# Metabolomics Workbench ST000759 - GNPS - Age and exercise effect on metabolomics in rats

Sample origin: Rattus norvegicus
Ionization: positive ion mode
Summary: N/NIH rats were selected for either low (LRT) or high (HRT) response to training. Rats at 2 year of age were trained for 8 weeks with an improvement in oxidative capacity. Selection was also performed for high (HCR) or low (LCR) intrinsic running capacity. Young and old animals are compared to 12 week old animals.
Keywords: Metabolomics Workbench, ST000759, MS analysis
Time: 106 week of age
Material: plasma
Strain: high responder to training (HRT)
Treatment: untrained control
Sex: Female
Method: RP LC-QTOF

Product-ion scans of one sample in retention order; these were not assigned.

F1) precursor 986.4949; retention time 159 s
581.247|8, 637.301|96, 654.331|19, 659.259|2, 659.287|11, 660.293|8, 661.292|3, 661.315|2, 675.260|13, 676.262|8, 677.273|3, 682.360|100, 986.492|40

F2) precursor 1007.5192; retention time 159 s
88.113|4, 369.297|11, 370.301|12, 371.300|6, 581.236|9, 637.302|100, 638.306|4, 654.326|23, 724.406|86, 736.292|2, 737.285|4, 947.517|21, 1007.521|27

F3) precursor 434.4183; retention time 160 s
88.076|2, 88.112|100, 267.148|2, 374.241|3, 381.318|2, 399.317|6, 417.212|8, 417.252|3, 434.418|98

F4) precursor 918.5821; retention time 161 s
282.278|3, 525.176|5, 581.242|24, 637.301|100, 918.568|85

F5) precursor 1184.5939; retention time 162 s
119.086|2, 397.199|5, 411.178|3, 531.271|100, 548.298|7, 637.301|20, 654.329|7, 1184.591|53

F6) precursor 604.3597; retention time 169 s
73.076|1, 74.098|15, 88.112|2, 102.121|1, 119.084|2, 133.062|1, 263.134|1, 487.273|3, 531.241|1, 531.274|14, 533.429|1, 544.233|1, 544.379|1, 546.339|1, 546.358|5, 587.366|2, 602.430|1, 604.357|100

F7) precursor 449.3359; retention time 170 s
59.063|49, 88.121|2, 243.050|3, 366.210|1, 389.003|3, 389.054|11, 413.335|6, 449.338|100

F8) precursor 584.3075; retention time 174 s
107.049|2, 131.085|2, 159.079|18, 175.013|3, 231.080|5, 253.123|3, 483.188|12, 497.286|2, 539.256|76, 584.314|100

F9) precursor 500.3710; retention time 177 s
59.053|1, 63.000|1, 88.114|6, 102.129|8, 107.030|2, 133.084|2, 151.054|2, 195.082|6, 229.111|2, 239.099|1, 301.145|17, 311.257|2, 327.272|1, 374.967|6, 415.307|4, 465.314|3, 483.317|2, 483.350|7, 483.399|2, 483.435|4, 500.372|100

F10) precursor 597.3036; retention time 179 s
59.062|7, 88.113|3, 123.047|4, 165.090|6, 219.174|34, 269.137|11, 403.186|3, 403.212|15, 403.342|3, 404.361|26, 443.232|3, 455.133|53, 511.199|2, 537.168|6, 537.279|100, 544.366|3, 555.293|5, 562.379|5, 562.492|9, 579.447|6, 580.384|6, 580.394|8

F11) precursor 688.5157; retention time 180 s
89.062|1, 133.085|4, 143.156|1, 157.083|1, 177.093|2, 177.117|1, 184.076|4, 221.137|1, 265.164|1, 397.234|3, 415.211|1, 470.263|1, 483.370|1, 503.307|14, 554.253|2, 628.338|2, 653.449|1, 671.311|2, 671.335|3, 671.460|2, 671.499|2, 688.519|100

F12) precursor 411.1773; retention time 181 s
59.060|3, 88.111|5, 102.130|4, 133.065|37, 135.082|6, 184.942|3, 267.128|2, 277.266|2, 323.220|7, 324.190|13, 329.249|47, 351.308|100, 357.327|2, 369.165|2, 411.181|83

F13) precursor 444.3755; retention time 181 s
59.063|33, 100.111|6, 310.219|9, 323.225|29, 324.230|67, 381.370|5, 383.247|2, 383.267|2, 384.249|12, 384.284|6, 387.227|2, 399.239|2, 399.257|3, 409.372|5, 427.246|4, 427.301|8, 427.383|4, 444.381|100

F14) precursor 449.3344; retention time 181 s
59.062|53, 88.112|3, 104.990|4, 117.011|2, 123.114|1, 366.175|4, 367.281|23, 389.226|2, 389.254|46, 405.243|9, 405.279|7, 449.341|100

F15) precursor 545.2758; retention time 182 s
144.940|2, 165.031|5, 183.041|13, 229.002|33, 379.110|13, 435.167|100, 545.279|46

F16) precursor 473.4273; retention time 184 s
59.063|39, 88.112|30, 100.111|6, 219.171|3, 220.178|14, 310.215|8, 353.210|8, 413.267|100, 415.242|8, 420.224|4, 430.319|16, 456.371|2

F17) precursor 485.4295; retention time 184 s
100.116|42, 102.128|6, 133.062|5, 175.011|4, 307.245|35, 323.223|24, 324.226|51, 343.197|4, 365.209|13, 367.290|18, 383.247|9, 384.242|47, 384.285|6, 425.207|19, 425.266|41, 425.301|35, 425.352|6, 425.361|16, 449.264|23, 467.298|7, 467.341|32, 485.428|100

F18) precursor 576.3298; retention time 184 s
119.085|25, 133.066|5, 235.153|2, 261.109|2, 263.129|10, 307.121|3, 397.204|13, 411.174|5, 517.310|3, 531.272|100, 576.332|47

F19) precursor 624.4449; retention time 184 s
165.089|35, 431.387|100, 564.337|4, 606.452|4, 607.424|16, 624.439|80

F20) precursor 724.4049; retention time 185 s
88.113|100, 368.283|11, 379.299|28, 440.329|49, 541.381|41, 548.412|14, 664.478|30, 665.380|23, 666.442|23, 689.543|8

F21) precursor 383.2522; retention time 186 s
323.226|100, 341.236|2, 383.254|60

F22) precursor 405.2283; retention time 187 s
59.064|3, 59.078|1, 84.083|1, 120.966|1, 149.025|2, 237.170|2, 253.248|2, 322.156|1, 322.186|3, 323.225|1, 327.287|5, 327.961|2, 345.217|22, 345.294|1, 347.217|2, 405.229|100

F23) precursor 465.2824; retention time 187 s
210.182|3, 307.219|3, 323.229|3, 405.227|100, 405.312|3, 423.243|3, 430.262|19, 448.282|3

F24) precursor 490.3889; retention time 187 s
55.055|1, 83.089|2, 88.108|2, 100.112|51, 149.021|3, 309.230|2, 309.246|8, 310.247|10, 370.277|2, 391.272|3, 407.204|2, 430.240|2, 430.271|1, 430.319|8, 430.369|3, 455.320|2, 455.338|2, 455.374|3, 488.779|2, 490.386|100

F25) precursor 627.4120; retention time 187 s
59.060|15, 59.066|3, 104.105|4, 166.098|10, 219.121|8, 219.176|100, 282.280|3, 283.104|3, 283.119|14, 454.309|16, 454.809|12, 455.303|6, 567.228|18, 567.415|4, 592.504|18, 609.419|9, 610.481|14, 627.405|90

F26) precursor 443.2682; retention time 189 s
309.209|24, 323.225|100, 341.235|2, 383.246|18, 383.282|5, 443.264|27

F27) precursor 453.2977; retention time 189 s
127.014|4, 165.031|4, 327.287|100, 368.278|2, 435.286|66

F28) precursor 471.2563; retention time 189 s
323.219|2, 327.287|1, 328.293|12, 411.284|1, 413.263|2, 436.290|11, 453.291|1, 454.302|4, 471.254|100

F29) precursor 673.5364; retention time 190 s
329.242|100, 367.282|17, 389.263|5, 613.501|5, 673.533|61

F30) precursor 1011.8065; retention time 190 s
309.209|4, 383.248|2, 635.488|3, 653.501|3, 667.517|83, 727.538|13, 1011.808|100

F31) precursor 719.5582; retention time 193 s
184.074|2, 329.155|1, 329.242|4, 413.264|19, 467.317|1, 574.381|1, 659.286|16, 659.535|1, 675.485|3, 677.296|1, 701.491|1, 702.502|1, 719.556|100

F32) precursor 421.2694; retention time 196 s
59.060|4, 59.068|3, 74.095|2, 84.083|3, 88.113|18, 113.000|22, 121.105|2, 146.981|3, 169.025|72, 198.962|3, 238.916|2, 256.964|6, 256.988|2, 256.999|16, 262.978|5, 300.990|5, 338.962|2, 360.936|6, 386.335|11, 403.356|3, 404.353|2, 421.266|100

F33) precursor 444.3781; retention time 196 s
59.063|39, 309.217|1, 310.216|1, 315.179|2, 323.226|2, 324.228|9, 384.252|2, 427.304|2, 427.363|1, 444.378|100

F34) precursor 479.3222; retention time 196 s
59.062|5, 88.113|100, 89.116|23, 461.380|2, 479.325|30

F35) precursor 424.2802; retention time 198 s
89.060|18, 96.994|5, 133.085|21, 149.027|4, 151.100|6, 177.113|3, 208.161|3, 222.124|9, 237.148|49, 239.147|100, 241.930|4, 265.152|3, 266.143|4, 323.225|11, 325.288|10, 337.180|12, 337.219|3, 364.204|3, 364.218|19, 407.326|22, 407.341|29, 424.283|66

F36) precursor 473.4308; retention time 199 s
59.062|13, 88.113|64, 301.143|6, 353.238|5, 413.263|100, 473.428|63

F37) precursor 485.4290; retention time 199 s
55.056|1, 59.065|1, 83.085|4, 100.114|39, 133.101|2, 485.430|100

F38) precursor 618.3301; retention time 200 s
88.113|31, 161.133|1, 228.266|2, 531.273|2, 558.203|1, 558.252|2, 559.168|3, 601.339|2, 616.397|1, 618.334|100

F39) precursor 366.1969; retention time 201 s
84.082|2, 88.113|72, 102.094|3, 201.038|14, 201.053|7, 223.104|5, 223.120|4, 240.168|13, 279.092|100, 279.117|3, 279.182|4, 282.192|4, 349.294|17

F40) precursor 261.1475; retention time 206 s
54.988|8, 73.032|8, 88.114|5, 96.955|28, 98.977|100, 99.983|21, 107.072|18, 139.996|17, 140.003|25, 140.963|17, 140.980|13, 141.002|30, 141.011|4, 141.036|17, 158.970|18, 159.035|26, 160.000|17, 160.037|27, 180.979|19, 201.066|58, 219.121|21, 244.133|22

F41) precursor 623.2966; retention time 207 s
59.063|7, 184.074|2, 233.075|4, 413.256|1, 563.096|4, 563.303|4, 563.364|4, 606.478|1, 623.299|100

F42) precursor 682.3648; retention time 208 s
59.065|3, 88.115|2, 119.083|12, 133.066|4, 237.164|8, 243.105|1, 307.118|11, 411.173|8, 441.190|6, 531.268|12, 531.291|5, 581.235|3, 622.194|13, 622.266|4, 622.418|6, 637.304|17, 637.334|4, 637.354|4, 665.314|7, 665.337|16, 665.355|14, 682.364|100

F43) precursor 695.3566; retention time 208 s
59.064|7, 580.526|51, 635.168|14, 695.354|100

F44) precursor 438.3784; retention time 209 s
88.111|8, 89.062|17, 102.129|5, 133.084|9, 149.024|34, 150.026|38, 151.026|14, 169.044|5, 177.110|11, 239.148|98, 262.150|10, 280.159|5, 337.232|12, 341.262|7, 356.292|11, 392.291|9, 393.285|70, 403.316|5, 420.349|57, 421.271|7, 421.348|92, 438.380|100

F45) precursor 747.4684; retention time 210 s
177.091|8, 178.092|3, 219.177|2, 276.096|5, 294.106|5, 382.139|5, 400.147|6, 413.273|6, 414.265|3, 438.198|7, 456.213|5, 506.190|40, 562.253|40, 600.311|5, 616.172|2, 618.313|100, 674.382|35, 687.280|2, 687.350|3, 730.442|23, 747.469|52

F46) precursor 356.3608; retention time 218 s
59.063|100, 72.080|7, 85.099|3, 88.115|27, 100.113|5, 102.123|8, 135.117|3, 177.090|3, 227.126|5, 227.141|5, 249.178|8, 249.189|11, 253.143|16, 254.154|4, 296.301|12, 298.310|12, 314.180|8, 321.268|6, 338.202|8, 338.333|6, 339.314|4, 356.364|40

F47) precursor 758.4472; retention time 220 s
88.112|10, 184.074|28, 429.096|2, 503.094|1, 503.124|1, 675.201|2, 698.229|2, 723.520|2, 758.442|100

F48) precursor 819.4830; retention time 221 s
219.174|6, 220.097|3, 306.107|5, 429.240|26, 524.276|9, 667.292|2, 742.437|100, 819.487|45

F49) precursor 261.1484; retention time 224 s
71.953|4, 88.113|12, 98.976|100, 99.974|13, 100.117|13, 140.000|60, 141.006|19, 141.037|7, 141.063|15, 143.062|8, 149.029|4, 157.062|16, 159.003|8, 159.032|41, 160.034|29, 178.060|11, 201.060|67, 201.088|18, 202.929|9

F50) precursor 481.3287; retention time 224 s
88.112|6, 89.116|4, 169.026|11, 271.261|2, 327.289|100, 421.270|18, 423.313|3, 463.315|13, 481.327|30

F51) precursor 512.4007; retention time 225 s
133.084|3, 155.070|3, 177.092|8, 317.321|3, 323.330|4, 327.201|19, 333.317|4, 335.329|6, 363.327|5, 379.357|19, 389.339|6, 407.349|7, 417.335|4, 421.366|38, 431.351|5, 435.349|3, 449.361|15, 459.354|3, 467.372|23, 477.359|17, 495.370|27, 512.400|100

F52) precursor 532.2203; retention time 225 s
119.083|3, 120.091|2, 141.135|1, 147.020|6, 147.121|2, 159.022|2, 165.035|3, 229.004|4, 305.035|5, 361.096|6, 401.130|3, 403.238|3, 411.891|1, 411.973|2, 417.158|65, 453.833|2, 473.265|4, 515.344|4, 515.367|7, 515.386|2, 515.414|2, 532.221|100

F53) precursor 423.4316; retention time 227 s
88.076|4, 88.113|100, 149.026|3, 214.987|4, 324.326|9, 405.345|3, 405.365|3, 423.431|35

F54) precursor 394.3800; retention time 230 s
59.063|100, 71.089|2, 127.083|3, 149.022|27, 150.026|39, 151.028|34, 152.032|16, 167.032|5, 168.036|8, 169.038|7, 195.122|8, 281.162|4, 282.169|4, 307.171|4, 311.176|2, 377.261|3, 377.338|6, 394.377|73

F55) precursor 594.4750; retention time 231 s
69.069|1, 83.087|2, 88.117|3, 100.112|14, 147.079|1, 258.959|2, 414.275|2, 473.274|4, 532.253|4, 534.321|3, 541.465|4, 559.437|3, 559.464|10, 577.458|5, 577.484|3, 594.467|100

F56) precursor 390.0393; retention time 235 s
88.113|82, 102.131|44, 133.087|38, 149.023|57, 269.859|81, 269.985|40, 270.099|31, 297.277|47, 307.091|33, 307.140|76, 307.175|29, 308.199|38, 311.302|24, 329.893|92, 329.909|35, 329.947|35, 329.998|64, 355.283|62, 362.210|21, 373.178|37, 373.232|42, 373.323|100

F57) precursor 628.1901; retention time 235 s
207.031|8, 223.063|25, 241.078|3, 266.998|19, 281.052|18, 297.082|8, 341.016|18, 355.069|88, 371.099|100, 389.105|2, 429.087|16, 445.117|28, 593.159|10, 611.168|5, 611.313|2, 628.191|84

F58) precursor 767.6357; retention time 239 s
117.091|4, 175.132|8, 233.175|6, 291.215|4, 349.258|2, 483.352|100, 750.606|39, 767.634|68

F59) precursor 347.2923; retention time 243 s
98.984|6, 139.004|5, 174.995|3, 175.994|3, 181.010|2, 198.950|2, 199.058|3, 209.047|2, 227.054|2, 243.066|3, 252.009|2, 253.997|3, 260.175|2, 264.099|3, 284.905|2, 287.034|2, 287.078|4, 287.129|2, 289.173|2, 305.161|3, 330.011|17, 347.296|100

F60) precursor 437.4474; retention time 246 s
71.087|3, 88.113|17, 113.132|2, 149.023|69, 150.026|25, 167.034|11, 168.036|5, 256.966|3, 261.147|3, 262.151|4, 279.159|7, 280.162|9, 350.339|3, 391.282|11, 392.285|100, 437.446|13

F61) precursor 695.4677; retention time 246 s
184.076|3, 219.175|17, 269.095|4, 305.205|3, 413.261|7, 433.104|2, 489.180|6, 489.190|3, 509.276|3, 579.522|4, 580.535|100, 591.286|2, 615.494|3, 617.181|2, 635.172|4, 635.253|4, 677.438|3, 678.448|4

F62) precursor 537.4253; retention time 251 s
59.063|13, 146.152|1, 147.058|1, 281.050|2, 282.054|2, 375.268|2, 375.287|1, 375.307|1, 391.254|1, 417.285|7, 433.293|9, 435.308|2, 442.124|1, 450.400|1, 477.224|3, 477.278|1, 477.305|1, 477.342|3, 479.379|1, 519.492|1, 520.140|2, 537.425|100

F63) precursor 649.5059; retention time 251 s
88.114|17, 184.073|8, 259.127|2, 259.160|4, 259.247|3, 413.272|7, 483.233|2, 485.181|4, 485.240|5, 509.247|5, 527.235|5, 529.215|3, 545.239|3, 562.400|100, 589.266|7, 589.302|2, 589.327|5, 589.392|7, 591.242|3, 614.477|4, 632.443|2, 649.504|92
